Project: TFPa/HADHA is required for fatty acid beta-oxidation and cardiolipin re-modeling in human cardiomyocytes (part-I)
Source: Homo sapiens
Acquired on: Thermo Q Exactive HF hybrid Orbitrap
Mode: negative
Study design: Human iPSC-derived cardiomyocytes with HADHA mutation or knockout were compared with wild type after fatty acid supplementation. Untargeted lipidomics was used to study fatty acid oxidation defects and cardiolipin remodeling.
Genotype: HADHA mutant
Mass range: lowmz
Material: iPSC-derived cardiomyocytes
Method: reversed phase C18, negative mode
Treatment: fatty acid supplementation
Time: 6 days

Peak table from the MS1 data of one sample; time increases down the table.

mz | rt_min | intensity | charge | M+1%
121.9428 | 1.26 | 1.6e5 | - | -
212.0933 | 1.27 | 2.3e5 | - | -
215.8976 | 1.27 | 1.4e5 | - | -
211.2294 | 1.27 | 1.3e5 | - | -
212.0519 | 1.27 | 1.3e5 | - | -
208.3521 | 1.27 | 1.2e5 | - | -
301.1597 | 1.28 | 4.1e5 | 1 | 25
127.0001 | 1.29 | 7.0e5 | - | -
458.3489 | 1.29 | 3.5e5 | 1 | 29
141.0000 | 1.30 | 4.2e5 | - | -
212.0967 | 1.30 | 1.3e5 | - | -
120.0555 | 1.30 | 4.4e5 | - | -
344.2808 | 1.30 | 3.4e5 | 1 | 24
212.1333 | 1.31 | 6.1e5 | 1 | 13
299.2017 | 1.31 | 4.3e5 | 1 | 22
212.0197 | 1.32 | 6.8e5 | 1 | 11
212.1269 | 1.32 | 2.8e5 | - | -
599.3210 | 1.33 | 5.5e5 | 1 | 25
239.2014 | 1.33 | 3.7e5 | 1 | 22
144.0192 | 1.33 | 1.5e5 | - | -
540.3312 | 1.33 | 4.2e5 | 1 | 32
212.0557 | 1.33 | 2.3e5 | - | -
524.2995 | 1.33 | 1.7e5 | - | -
489.2781 | 1.33 | 1.3e5 | - | -
212.9268 | 1.34 | 1.5e5 | - | -
211.2268 | 1.34 | 1.5e5 | - | -
530.3026 | 1.34 | 1.2e5 | - | -
212.1306 | 1.36 | 7.1e5 | - | -
116.9333 | 1.36 | 1.5e5 | - | -
144.0556 | 1.36 | 3.8e5 | - | -
580.3625 | 1.36 | 2.9e5 | 1 | 33
122.0347 | 1.36 | 2.4e5 | - | -
187.0968 | 1.36 | 1.4e5 | - | -
452.2785 | 1.36 | 1.4e5 | 1 | 23
266.1791 | 1.36 | 1.3e5 | - | -
212.0522 | 1.36 | 1.1e5 | - | -
478.2938 | 1.37 | 1.4e5 | - | -
299.2591 | 1.37 | 1.2e5 | - | -
108.0191 | 1.38 | 1.4e5 | - | -
140.9999 | 1.38 | 4.0e5 | - | -
212.1001 | 1.38 | 1.1e5 | - | -
127.0001 | 1.39 | 7.2e5 | - | -
212.0900 | 1.41 | 3.6e5 | - | -
277.2173 | 1.41 | 7.8e5 | 1 | 20
173.0816 | 1.41 | 1.2e5 | - | -
489.2600 | 1.43 | 4.9e5 | 1 | 29
484.3647 | 1.43 | 4.7e5 | 1 | 29
282.2520 | 1.43 | 2.8e5 | 1 | 14
311.2017 | 1.43 | 2.2e5 | - | -
470.3487 | 1.43 | 1.3e5 | - | -
116.9273 | 1.44 | 7.8e5 | - | -
212.0165 | 1.44 | 6.5e5 | - | -
212.1341 | 1.44 | 4.8e5 | - | -
480.2735 | 1.44 | 1.7e5 | - | -
208.3655 | 1.44 | 1.3e5 | - | -
215.8836 | 1.44 | 1.3e5 | - | -
212.1278 | 1.44 | 4.5e5 | - | -
121.0395 | 1.45 | 2.6e5 | - | -
222.9364 | 1.45 | 1.2e5 | - | -
171.1018 | 1.46 | 2.5e5 | - | -
697.3577 | 1.47 | 1.8e5 | 1 | 43
186.1130 | 1.47 | 1.8e5 | - | -
136.8906 | 1.47 | 1.4e5 | - | -
158.9381 | 1.47 | 1.3e5 | - | -
328.9842 | 1.47 | 1.2e5 | - | -
141.0000 | 1.47 | 4.4e5 | - | -
580.3624 | 1.48 | 4.3e5 | 1 | 25
146.0349 | 1.48 | 1.5e5 | - | -
157.0860 | 1.48 | 1.3e5 | - | -
158.0350 | 1.48 | 1.1e5 | - | -
299.0063 | 1.49 | 1.3e5 | - | -
106.0398 | 1.50 | 5.6e5 | - | -
478.2943 | 1.50 | 3.5e5 | 1 | 17
212.0524 | 1.50 | 1.3e5 | - | -
568.3626 | 1.52 | 6.4e5 | 1 | 31
554.3468 | 1.52 | 1.6e5 | 1 | 54
327.2330 | 1.53 | 5.6e5 | 1 | 22
156.9800 | 1.53 | 1.2e5 | - | -
530.2893 | 1.53 | 1.7e5 | 1 | 37
212.9267 | 1.54 | 1.1e5 | - | -
212.1002 | 1.56 | 1.2e5 | - | -
204.9701 | 1.56 | 1.1e5 | - | -
436.2836 | 1.56 | 8.7e5 | 1 | 26
212.1296 | 1.56 | 6.7e5 | - | -
212.0152 | 1.56 | 4.6e5 | - | -
339.2329 | 1.57 | 5.6e5 | 1 | 17
143.9904 | 1.57 | 2.6e5 | - | -
328.9844 | 1.57 | 1.3e5 | - | -
393.2849 | 1.57 | 1.3e5 | - | -
107.0238 | 1.58 | 2.4e5 | - | -
186.1130 | 1.58 | 1.7e5 | - | -
212.0967 | 1.58 | 1.2e5 | - | -
111.0188 | 1.58 | 1.2e5 | - | -
106.0398 | 1.59 | 5.9e5 | - | -
119.9458 | 1.59 | 5.1e5 | - | -
506.2890 | 1.60 | 4.2e5 | 1 | 27
116.9713 | 1.60 | 3.2e5 | - | -
121.9429 | 1.60 | 1.9e5 | - | -
133.0396 | 1.60 | 1.4e5 | - | -
243.9531 | 1.60 | 1.3e5 | - | -
118.9683 | 1.60 | 1.1e5 | - | -
119.9458 | 1.62 | 4.2e5 | - | -
246.9812 | 1.62 | 2.0e5 | - | -
556.3047 | 1.62 | 2.2e5 | - | -
192.9578 | 1.62 | 1.4e5 | - | -
212.1305 | 1.64 | 7.0e5 | - | -
489.2777 | 1.64 | 1.7e5 | - | -
136.0505 | 1.65 | 1.5e5 | - | -
212.0652 | 1.66 | 8.1e5 | - | -
652.3454 | 1.66 | 1.8e5 | - | -
133.0508 | 1.66 | 1.2e5 | - | -
544.3180 | 1.67 | 5.6e5 | 1 | 31
650.3658 | 1.67 | 3.2e5 | 1 | 32
505.2552 | 1.67 | 2.9e5 | - | -
494.3253 | 1.67 | 2.9e5 | 1 | 23
122.0348 | 1.67 | 2.8e5 | - | -
571.3376 | 1.67 | 2.7e5 | - | -
636.3502 | 1.67 | 2.5e5 | 1 | 37
570.3416 | 1.67 | 2.3e5 | - | -
626.3215 | 1.67 | 1.8e5 | - | -
368.2470 | 1.67 | 1.2e5 | - | -
115.0290 | 1.67 | 1.2e5 | - | -
142.0905 | 1.67 | 1.2e5 | - | -
142.0400 | 1.67 | 2.0e5 | - | -
189.0409 | 1.67 | 1.2e5 | - | -
212.0193 | 1.68 | 7.1e5 | - | -
212.1276 | 1.69 | 4.8e5 | - | -
127.0001 | 1.71 | 7.2e5 | - | -
118.0035 | 1.71 | 2.1e5 | - | -
160.0506 | 1.71 | 1.2e5 | - | -
236.9711 | 1.71 | 1.1e5 | - | -
462.2994 | 1.71 | 5.9e5 | 1 | 28
371.2203 | 1.71 | 1.3e5 | - | -
141.0000 | 1.72 | 4.7e5 | - | -
212.0900 | 1.72 | 3.4e5 | - | -
385.2360 | 1.72 | 2.6e5 | 1 | 15
212.0166 | 1.73 | 7.3e5 | - | -
116.9273 | 1.75 | 8.7e5 | - | -
212.0933 | 1.75 | 2.2e5 | - | -
212.0199 | 1.76 | 6.8e5 | 1 | 12
118.9683 | 1.76 | 1.2e5 | - | -
222.9363 | 1.76 | 1.1e5 | - | -
119.9458 | 1.77 | 4.8e5 | - | -
116.9712 | 1.77 | 3.3e5 | - | -
243.9530 | 1.77 | 1.2e5 | - | -
143.9903 | 1.80 | 1.9e5 | - | -
212.0487 | 1.80 | 1.1e5 | - | -
212.0523 | 1.82 | 1.2e5 | - | -
361.2363 | 1.84 | 1.8e5 | - | -
245.1909 | 1.84 | 1.7e5 | - | -
344.1355 | 1.84 | 1.5e5 | - | -
338.2703 | 1.85 | 4.8e5 | 1 | 21
156.0557 | 1.85 | 2.1e5 | - | -
106.0398 | 1.86 | 5.6e5 | - | -
134.8935 | 1.86 | 4.6e5 | - | -
139.0059 | 1.86 | 1.4e5 | - | -
368.2470 | 1.86 | 1.3e5 | - | -
449.3126 | 1.86 | 1.2e5 | - | -
134.0712 | 1.86 | 1.2e5 | - | -
192.9578 | 1.86 | 1.2e5 | - | -
130.0399 | 1.87 | 4.9e5 | - | -
328.9843 | 1.87 | 1.5e5 | - | -
393.2959 | 1.87 | 1.3e5 | - | -
212.0966 | 1.88 | 1.2e5 | - | -
212.1329 | 1.89 | 6.9e5 | - | -
212.0202 | 1.89 | 5.8e5 | - | -
140.9999 | 1.89 | 4.2e5 | - | -
143.9903 | 1.90 | 2.1e5 | - | -
423.2755 | 1.91 | 4.9e5 | 1 | 32
413.2466 | 1.91 | 2.6e5 | 1 | 26
223.0278 | 1.91 | 1.6e5 | - | -
165.0401 | 1.92 | 1.2e5 | - | -
239.0594 | 1.92 | 5.6e5 | - | -
222.9364 | 1.93 | 1.4e5 | - | -
116.9273 | 1.96 | 8.3e5 | - | -
413.2912 | 1.96 | 3.1e5 | 1 | 27
299.0062 | 1.96 | 2.0e5 | - | -
486.3801 | 1.96 | 1.3e5 | - | -
393.2953 | 1.96 | 1.2e5 | - | -
399.2751 | 1.96 | 1.1e5 | - | -
118.0399 | 1.97 | 5.1e5 | - | -
211.2264 | 1.98 | 1.2e5 | - | -
212.0524 | 1.98 | 1.1e5 | - | -
116.9273 | 2.02 | 8.2e5 | - | -
120.0555 | 2.02 | 4.6e5 | - | -
143.9903 | 2.02 | 2.3e5 | - | -
146.0237 | 2.03 | 1.1e5 | - | -
267.2330 | 2.06 | 5.6e5 | - | -
568.3626 | 2.06 | 3.0e5 | 1 | 31
463.3069 | 2.06 | 1.2e5 | - | -
127.0003 | 2.07 | 6.3e5 | 1 | 5
678.3997 | 2.09 | 1.5e5 | - | -
480.3097 | 2.10 | 8.8e5 | 1 | 23
116.9273 | 2.10 | 8.4e5 | - | -
215.8968 | 2.11 | 1.2e5 | - | -
208.3530 | 2.11 | 1.2e5 | - | -
212.9271 | 2.12 | 1.8e5 | - | -
211.2287 | 2.13 | 1.6e5 | - | -
558.3203 | 2.13 | 1.3e5 | 1 | 27
208.3500 | 2.14 | 1.2e5 | - | -
121.9428 | 2.15 | 1.9e5 | - | -
143.9903 | 2.17 | 2.3e5 | - | -
208.3541 | 2.18 | 1.2e5 | - | -
215.8949 | 2.18 | 1.2e5 | - | -
120.0555 | 2.19 | 5.0e5 | - | -
136.0505 | 2.19 | 1.2e5 | - | -
212.0862 | 2.20 | 9.1e5 | - | -
326.2392 | 2.20 | 2.4e5 | - | -
160.0507 | 2.20 | 1.5e5 | - | -
311.1688 | 2.20 | 1.4e5 | - | -
389.2914 | 2.20 | 1.3e5 | - | -
118.0399 | 2.21 | 5.9e5 | - | -
340.2549 | 2.21 | 5.8e5 | - | -
255.2079 | 2.21 | 3.5e5 | - | -
142.0400 | 2.21 | 2.5e5 | - | -
111.0187 | 2.21 | 1.8e5 | - | -
143.0352 | 2.21 | 1.7e5 | - | -
433.3352 | 2.21 | 1.6e5 | - | -
338.2394 | 2.22 | 7.7e5 | - | -
304.2573 | 2.22 | 5.8e5 | - | -
353.2812 | 2.22 | 4.6e5 | - | -
408.2479 | 2.22 | 4.4e5 | - | -
293.1759 | 2.22 | 4.0e5 | - | -
256.1628 | 2.22 | 3.6e5 | - | -
313.1916 | 2.22 | 3.2e5 | - | -
339.2150 | 2.22 | 2.2e5 | - | -
141.0000 | 2.23 | 5.3e5 | - | -
101.9325 | 2.23 | 4.3e5 | - | -
250.3353 | 2.23 | 3.0e5 | - | -
351.2209 | 2.23 | 2.8e5 | - | -
212.0932 | 2.23 | 2.3e5 | - | -
536.4743 | 2.23 | 2.3e5 | - | -
354.2759 | 2.23 | 1.5e5 | - | -
377.2288 | 2.23 | 1.1e5 | - | -
212.0652 | 2.23 | 7.7e5 | - | -
212.1329 | 2.23 | 7.7e5 | - | -
419.2393 | 2.23 | 5.3e5 | - | -
413.2221 | 2.23 | 4.5e5 | - | -
315.2537 | 2.23 | 4.5e5 | - | -
344.1355 | 2.23 | 2.9e5 | - | -
251.8509 | 2.23 | 2.7e5 | - | -
260.2738 | 2.23 | 2.7e5 | - | -
258.6824 | 2.23 | 1.6e5 | - | -
141.0189 | 2.23 | 1.4e5 | - | -
533.4550 | 2.24 | 7.2e5 | 1 | 45
106.0398 | 2.24 | 6.5e5 | - | -
587.5079 | 2.24 | 6.0e5 | 1 | 48
374.2813 | 2.24 | 5.7e5 | - | -
463.3282 | 2.24 | 3.8e5 | - | -
156.9800 | 2.24 | 3.4e5 | - | -
505.3750 | 2.24 | 2.9e5 | - | -
615.4585 | 2.24 | 2.9e5 | - | -
139.0059 | 2.24 | 2.4e5 | - | -
491.3597 | 2.24 | 2.4e5 | - | -
439.3064 | 2.24 | 1.5e5 | - | -
122.0348 | 2.25 | 2.8e5 | - | -
304.2479 | 2.25 | 2.3e5 | - | -
250.3425 | 2.25 | 1.5e5 | - | -
419.3200 | 2.25 | 1.4e5 | - | -
449.3119 | 2.25 | 1.2e5 | - | -
302.0886 | 2.25 | 1.1e5 | - | -
901.3658 | 2.25 | 2.3e5 | - | -
105.0445 | 2.25 | 2.0e5 | - | -
178.0613 | 2.25 | 1.9e5 | - | -
387.2519 | 2.25 | 1.8e5 | - | -
108.0191 | 2.26 | 2.4e5 | - | -
144.0192 | 2.27 | 1.8e5 | - | -
112.9844 | 2.27 | 2.0e5 | - | -
212.0967 | 2.28 | 1.3e5 | - | -
212.1303 | 2.29 | 7.1e5 | 1 | 11
119.9458 | 2.29 | 5.0e5 | - | -
192.9578 | 2.30 | 1.2e5 | - | -
116.9273 | 2.32 | 7.5e5 | - | -
212.0197 | 2.36 | 7.0e5 | - | -
211.2257 | 2.36 | 1.7e5 | - | -
578.3471 | 2.36 | 1.2e5 | - | -
143.9904 | 2.37 | 2.2e5 | - | -
212.9263 | 2.37 | 1.8e5 | - | -
198.0587 | 2.38 | 1.7e5 | - | -
116.9273 | 2.39 | 8.4e5 | - | -
389.2911 | 2.39 | 8.1e5 | 1 | 33
375.2751 | 2.39 | 2.7e5 | 1 | 25
208.3501 | 2.39 | 1.2e5 | - | -
215.8997 | 2.39 | 1.1e5 | - | -
464.3145 | 2.39 | 8.6e5 | 1 | 29
212.0174 | 2.40 | 7.1e5 | - | -
212.1338 | 2.40 | 5.8e5 | - | -
365.2457 | 2.41 | 2.1e5 | - | -
160.9729 | 2.41 | 1.8e5 | - | -
212.0966 | 2.41 | 1.2e5 | - | -
328.9842 | 2.42 | 2.3e5 | - | -
204.9700 | 2.42 | 1.7e5 | - | -
263.0125 | 2.42 | 1.4e5 | - | -
269.0882 | 2.42 | 1.2e5 | - | -
394.2630 | 2.42 | 8.0e5 | 1 | 18
293.1758 | 2.42 | 7.2e5 | 1 | 19
212.1285 | 2.42 | 6.4e5 | - | -
280.2646 | 2.42 | 6.2e5 | - | -
184.0428 | 2.42 | 5.4e5 | 1 | 20
505.3755 | 2.42 | 5.1e5 | 1 | 32
101.9325 | 2.42 | 4.9e5 | - | -
463.3283 | 2.42 | 4.6e5 | - | -
339.1987 | 2.42 | 4.1e5 | - | -
358.1513 | 2.42 | 3.4e5 | - | -
481.3306 | 2.42 | 3.0e5 | - | -
419.3201 | 2.42 | 2.2e5 | - | -
433.3355 | 2.42 | 1.9e5 | - | -
297.1530 | 2.42 | 1.9e5 | - | -
166.0322 | 2.42 | 1.8e5 | - | -
352.9456 | 2.42 | 1.7e5 | - | -
410.9873 | 2.42 | 1.7e5 | - | -
102.9307 | 2.42 | 1.6e5 | - | -
383.1748 | 2.42 | 1.3e5 | - | -
298.1298 | 2.42 | 1.3e5 | - | -
137.0345 | 2.42 | 1.2e5 | - | -
128.0341 | 2.42 | 1.2e5 | - | -
311.1687 | 2.43 | 7.2e5 | 1 | 24
613.5237 | 2.43 | 6.6e5 | 1 | 43
159.9746 | 2.43 | 6.5e5 | 1 | 6
139.0059 | 2.43 | 5.7e5 | - | -
445.2551 | 2.43 | 4.4e5 | 1 | 27
246.9811 | 2.43 | 3.9e5 | - | -
117.9275 | 2.43 | 3.1e5 | - | -
317.2252 | 2.43 | 3.1e5 | - | -
377.2367 | 2.43 | 3.0e5 | - | -
181.0086 | 2.43 | 2.5e5 | - | -
439.2377 | 2.43 | 2.3e5 | - | -
158.9381 | 2.43 | 1.8e5 | - | -
114.9329 | 2.43 | 1.7e5 | - | -
265.1479 | 2.43 | 1.7e5 | - | -
381.0090 | 2.43 | 1.6e5 | - | -
159.9780 | 2.43 | 1.5e5 | - | -
222.0167 | 2.43 | 1.3e5 | - | -
230.0488 | 2.43 | 1.3e5 | - | -
345.0156 | 2.43 | 1.3e5 | - | -
287.0971 | 2.43 | 1.1e5 | - | -
220.0197 | 2.44 | 3.6e5 | - | -
393.2954 | 2.44 | 2.7e5 | - | -
326.2702 | 2.44 | 2.5e5 | - | -
466.3001 | 2.44 | 2.5e5 | - | -
365.2311 | 2.44 | 2.5e5 | - | -
403.2443 | 2.44 | 2.0e5 | - | -
521.2409 | 2.44 | 1.6e5 | - | -
217.0388 | 2.44 | 1.5e5 | - | -
270.9425 | 2.44 | 1.5e5 | - | -
137.0263 | 2.44 | 1.2e5 | - | -
305.0230 | 2.44 | 1.2e5 | - | -
585.4869 | 2.44 | 1.2e5 | - | -
527.2583 | 2.44 | 1.1e5 | - | -
327.2541 | 2.45 | 6.2e5 | 1 | 22
349.2361 | 2.45 | 4.6e5 | 1 | 15
118.9683 | 2.45 | 1.9e5 | - | -
563.5050 | 2.45 | 1.8e5 | - | -
223.0197 | 2.45 | 1.5e5 | - | -
286.9737 | 2.45 | 1.4e5 | - | -
464.3307 | 2.45 | 1.3e5 | - | -
425.2911 | 2.45 | 5.1e5 | 1 | 24
122.0348 | 2.45 | 3.2e5 | - | -
156.9800 | 2.45 | 2.6e5 | - | -
157.0510 | 2.45 | 2.5e5 | - | -
449.3127 | 2.45 | 2.2e5 | - | -
491.3596 | 2.45 | 1.8e5 | - | -
431.2393 | 2.45 | 1.6e5 | - | -
375.1849 | 2.45 | 1.5e5 | - | -
203.0568 | 2.45 | 1.3e5 | - | -
131.0351 | 2.45 | 1.2e5 | - | -
344.1356 | 2.46 | 2.3e5 | - | -
115.0752 | 2.46 | 1.4e5 | - | -
212.0513 | 2.47 | 1.3e5 | - | -
211.2268 | 2.48 | 1.5e5 | - | -
165.9782 | 2.48 | 1.4e5 | - | -
141.0000 | 2.50 | 4.8e5 | - | -
389.2911 | 2.51 | 7.6e5 | 1 | 22
119.9458 | 2.51 | 5.0e5 | - | -
212.1340 | 2.51 | 4.8e5 | - | -
112.9844 | 2.51 | 2.0e5 | - | -
375.2752 | 2.51 | 1.6e5 | - | -
127.0001 | 2.54 | 7.7e5 | - | -
212.0968 | 2.54 | 1.2e5 | - | -
465.3222 | 2.55 | 1.6e5 | - | -
215.8969 | 2.55 | 1.3e5 | - | -
401.2910 | 2.56 | 6.6e5 | 1 | 24
439.3068 | 2.56 | 1.4e5 | - | -
391.2629 | 2.57 | 2.6e5 | 1 | 13
212.9265 | 2.59 | 1.7e5 | - | -
211.2273 | 2.59 | 1.7e5 | - | -
222.9364 | 2.59 | 1.5e5 | - | -
119.9458 | 2.59 | 4.9e5 | - | -
121.9428 | 2.59 | 2.2e5 | - | -
319.2641 | 2.59 | 1.9e5 | - | -
118.0035 | 2.61 | 1.8e5 | - | -
127.0001 | 2.62 | 7.5e5 | - | -
143.9903 | 2.64 | 2.5e5 | - | -
212.0199 | 2.66 | 7.1e5 | - | -
212.1272 | 2.66 | 3.6e5 | - | -
243.9530 | 2.67 | 1.4e5 | - | -
212.0900 | 2.68 | 3.5e5 | - | -
401.2910 | 2.69 | 3.0e5 | 1 | 27
134.8935 | 2.70 | 3.3e5 | - | -
465.3045 | 2.70 | 1.9e5 | 1 | 35
